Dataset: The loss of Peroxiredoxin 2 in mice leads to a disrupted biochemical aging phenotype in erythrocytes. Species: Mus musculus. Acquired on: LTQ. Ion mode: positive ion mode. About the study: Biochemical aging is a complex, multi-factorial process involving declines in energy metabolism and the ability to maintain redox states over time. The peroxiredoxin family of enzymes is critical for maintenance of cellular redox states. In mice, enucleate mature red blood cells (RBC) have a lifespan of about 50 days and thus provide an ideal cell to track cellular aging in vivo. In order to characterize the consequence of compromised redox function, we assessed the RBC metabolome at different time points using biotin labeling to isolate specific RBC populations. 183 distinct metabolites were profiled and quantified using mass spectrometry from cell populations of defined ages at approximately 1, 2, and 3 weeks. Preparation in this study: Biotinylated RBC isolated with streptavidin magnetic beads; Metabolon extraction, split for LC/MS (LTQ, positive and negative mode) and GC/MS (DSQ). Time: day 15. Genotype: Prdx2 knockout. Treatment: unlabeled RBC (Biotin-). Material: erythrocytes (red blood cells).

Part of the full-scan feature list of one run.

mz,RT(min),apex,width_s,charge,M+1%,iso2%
271.2,5.31,3.5e4,19,-,-,-
256.2,5.31,3.3e4,11,-,-,-
829.7,5.31,2.8e4,11,-,-,-
277.2,5.31,2.7e4,2,-,-,-
722.6,5.31,2.6e4,4,-,-,-
618.1,5.31,1.9e4,3,-,-,-
460.3,5.31,1.9e4,3,-,-,-
576.0,5.31,1.7e4,7,-,-,-
137.1,5.31,1.5e4,10,-,-,-
145.1,5.31,1.5e4,4,-,-,-
658.8,5.31,1.2e4,2,-,-,-
458.1,5.31,6.9e4,2,-,-,-
257.2,5.31,6.2e4,2,-,-,-
234.1,5.31,6.0e4,23,-,-,-
244.1,5.31,4.8e4,7,-,-,-
415.5,5.31,4.6e4,2,-,-,-
311.3,5.31,4.6e4,2,-,-,-
239.2,5.31,4.1e4,4,-,-,-
699.4,5.31,3.2e4,2,-,-,-
468.1,5.31,2.4e4,2,-,-,-
740.8,5.31,2.3e4,2,-,-,-
825.3,5.31,2.2e4,8,-,-,-
878.4,5.31,1.7e4,3,-,-,-
233.2,5.31,1.7e4,4,-,-,-
118.3,5.31,1.2e4,7,-,-,-
221.2,5.31,1.1e4,4,-,-,-
696.0,5.31,9.7e3,4,-,-,-
727.6,5.32,6.1e4,3,-,-,-
777.4,5.32,3.7e4,3,-,-,-
519.4,5.32,2.8e4,12,-,-,-
832.1,5.32,2.7e4,2,-,-,-
887.1,5.32,2.3e4,5,-,-,-
631.0,5.32,2.1e4,4,-,-,-
800.2,5.32,2.0e4,2,-,-,-
801.5,5.32,1.9e4,4,-,-,-
572.3,5.32,1.9e4,3,-,-,-
619.5,5.32,1.3e4,4,-,-,-
486.3,5.32,1.3e4,2,-,-,-
743.4,5.32,1.2e4,7,-,-,-
541.2,5.32,9.9e3,4,-,-,-
